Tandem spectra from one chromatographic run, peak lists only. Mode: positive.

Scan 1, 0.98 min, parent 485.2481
144.0808; 3.60
146.0584; 11.48
159.0904; 4.39
188.0689; 100.00
189.0730; 13.22
205.0949; 24.21
206.0990; 3.92

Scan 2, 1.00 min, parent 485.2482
144.0791; 3.18
146.0573; 12.55
159.0909; 5.93
188.0685; 100.00
189.0735; 12.22
205.0939; 21.62
206.0992; 4.79
303.1369; 3.37

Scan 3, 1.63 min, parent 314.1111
105.0317; 100.00
106.0354; 18.01
115.0725; 13.78
119.0164; 36.84
128.0219; 37.74
133.0863; 18.14
137.0269; 13.50
158.9939; 13.65
162.0330; 53.81
171.0398; 21.06

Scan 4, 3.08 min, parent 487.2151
140.0666; 15.47
355.1701; 2.17
487.2136; 100.00

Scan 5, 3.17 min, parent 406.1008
147.0419; 25.49
175.0369; 46.97
185.0393; 18.60
201.0060; 17.37
207.0632; 100.00
208.0673; 14.40
219.0164; 17.10
225.0724; 16.56
237.0294; 10.65
263.0218; 9.86

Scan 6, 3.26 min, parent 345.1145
98.9740; 10.58
158.9952; 11.69
201.0055; 8.57
219.0161; 7.09
259.1145; 13.37
271.0407; 8.54
275.0808; 7.23
293.0880; 12.08
301.1256; 25.07
345.1144; 100.00

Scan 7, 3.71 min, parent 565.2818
283.0580; 26.44
313.0688; 58.11
314.0714; 10.57
337.0689; 20.97
367.0799; 11.10
379.0810; 13.33
397.0907; 16.76
415.0992; 15.95
433.1113; 15.67
565.2834; 100.00

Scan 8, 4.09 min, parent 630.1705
153.0158; 20.09
303.0848; 100.00
304.0887; 15.42
325.0717; 10.83
331.0649; 9.72
331.0990; 17.42
359.0420; 9.06
377.0544; 13.05
476.1146; 29.35
503.0868; 10.83

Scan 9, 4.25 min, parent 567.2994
153.0165; 12.93
177.0517; 24.06
303.0822; 34.16
313.1306; 40.58
331.1424; 12.55
355.1407; 7.60
564.2871; 26.34
564.7936; 12.66
565.2919; 11.19
567.2966; 100.00

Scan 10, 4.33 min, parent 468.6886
130.0634; 54.20
133.0980; 10.55
145.0994; 31.76
159.1164; 19.93
177.0525; 22.84
201.1624; 29.91
219.1716; 20.74
454.6933; 10.86
460.1757; 20.34
468.6873; 100.00

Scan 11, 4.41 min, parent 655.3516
177.0582; 3.51
345.0949; 29.88
346.0990; 4.68
347.0790; 6.38
457.0846; 3.72
493.2076; 6.36
652.3438; 22.38
652.8443; 18.44
653.3482; 7.95
655.3499; 100.00

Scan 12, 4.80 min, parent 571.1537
127.0376; 4.68
330.0746; 5.65
331.0791; 5.28
332.0529; 6.25
345.0962; 100.00
346.0966; 18.20
347.0756; 84.52
348.0817; 12.09
569.2944; 18.46

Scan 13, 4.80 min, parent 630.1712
127.0381; 17.15
177.0556; 18.41
237.1826; 36.45
303.0850; 100.00
331.0977; 76.37
345.0912; 19.49
383.6754; 28.52
384.1830; 18.96
476.1158; 20.03
483.1122; 40.06

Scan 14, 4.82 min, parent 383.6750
107.0475; 10.55
313.1357; 8.07
360.6698; 10.63
361.1710; 6.88
368.6689; 19.17
369.6760; 10.30
374.6705; 46.48
375.1727; 18.15
375.6728; 6.38
383.6748; 100.00

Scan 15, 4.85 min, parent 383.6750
107.0478; 16.24
313.1357; 10.25
354.6728; 8.24
360.6701; 9.87
368.6724; 16.38
369.1765; 9.04
369.6762; 14.95
374.6682; 58.06
375.1708; 17.91
383.6756; 100.00

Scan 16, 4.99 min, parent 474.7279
287.1163; 9.13
305.1229; 9.54
451.7252; 10.69
459.7208; 19.23
460.2257; 13.54
460.7290; 16.10
461.2322; 10.69
465.7246; 42.80
466.2279; 22.34
474.7301; 100.00

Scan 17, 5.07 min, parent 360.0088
298.0812; 20.47
301.0654; 18.60
313.0692; 31.23
315.0852; 26.86
326.0779; 26.98
327.0850; 10.66
329.0643; 100.00
330.0687; 23.40
343.0795; 20.41
344.0857; 21.48

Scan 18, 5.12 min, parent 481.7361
452.7298; 9.47
458.7334; 6.49
466.7334; 14.33
467.2336; 9.86
467.7349; 14.89
468.2418; 6.32
472.7301; 28.71
473.2310; 15.66
473.7332; 6.29
481.7365; 100.00

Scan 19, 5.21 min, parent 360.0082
211.0231; 3.33
283.0596; 8.26
284.0554; 3.21
311.0536; 9.16
314.0446; 5.55
329.0638; 100.00
330.0687; 22.50
344.0836; 12.05

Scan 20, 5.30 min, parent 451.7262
310.1505; 6.45
345.6680; 18.21
346.1687; 5.14
352.6753; 16.25
353.1767; 11.11
388.1931; 5.75
437.7271; 19.96
438.2284; 7.84
438.7376; 6.71
451.7257; 100.00

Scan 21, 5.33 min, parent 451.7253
310.1478; 7.04
345.6658; 15.26
346.1667; 6.49
352.6724; 13.51
381.1855; 6.17
388.1938; 8.33
402.2100; 6.90
437.7267; 13.54
438.2263; 10.55
451.7250; 100.00

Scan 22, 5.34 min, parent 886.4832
886.4805; 100.00

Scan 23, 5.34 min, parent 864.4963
245.1257; 19.24
337.1861; 27.47
450.2719; 38.09
521.3068; 42.43
620.3788; 59.77
621.3806; 23.01
694.3923; 20.06
765.4255; 28.30
766.4351; 19.17
864.4988; 100.00

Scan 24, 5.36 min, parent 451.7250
296.1336; 9.47
310.1443; 6.99
315.6641; 7.40
345.6660; 19.58
352.6740; 13.89
389.1967; 7.38
402.2047; 11.02
437.7276; 22.08
438.2285; 11.11
451.7242; 100.00

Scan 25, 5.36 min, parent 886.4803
886.4810; 100.00

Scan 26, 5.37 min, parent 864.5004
245.1275; 15.95
266.1473; 14.25
337.1867; 28.88
450.2682; 22.89
521.3080; 24.48
620.3754; 48.78
621.3766; 16.72
765.4323; 23.88
766.4286; 14.79
864.4978; 100.00

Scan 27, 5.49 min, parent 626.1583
207.0637; 4.12
345.0932; 3.28
395.1122; 7.51
477.9883; 3.20
540.0169; 3.75
541.0063; 10.47
559.0238; 3.19
622.0265; 9.18
623.0319; 100.00
624.0353; 25.66

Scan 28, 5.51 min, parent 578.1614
362.0547; 12.16
370.0665; 13.78
371.0594; 68.31
377.0784; 21.12
379.0721; 26.00
386.0824; 100.00
387.0875; 15.78
394.0974; 18.88
401.1059; 29.86
578.1627; 24.06

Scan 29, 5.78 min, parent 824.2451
395.0726; 7.99
410.0961; 10.74
425.1197; 100.00
426.1233; 16.83
623.1771; 3.73

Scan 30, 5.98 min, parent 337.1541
91.0523; 4.03
120.0785; 2.46
209.0937; 2.35
252.1011; 2.57
256.1020; 7.97
270.0967; 2.63
292.1028; 11.80
323.1559; 2.44
328.1482; 4.97
337.1537; 100.00

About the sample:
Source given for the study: food metagenome
Instrument: maXis
Study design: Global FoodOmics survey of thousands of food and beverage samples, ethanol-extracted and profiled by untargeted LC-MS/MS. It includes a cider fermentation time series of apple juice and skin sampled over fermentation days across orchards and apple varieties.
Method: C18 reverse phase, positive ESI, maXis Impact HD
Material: food
Extract: ethanol-water
Project: GFOP - Food - Plate1-26;28
MassIVE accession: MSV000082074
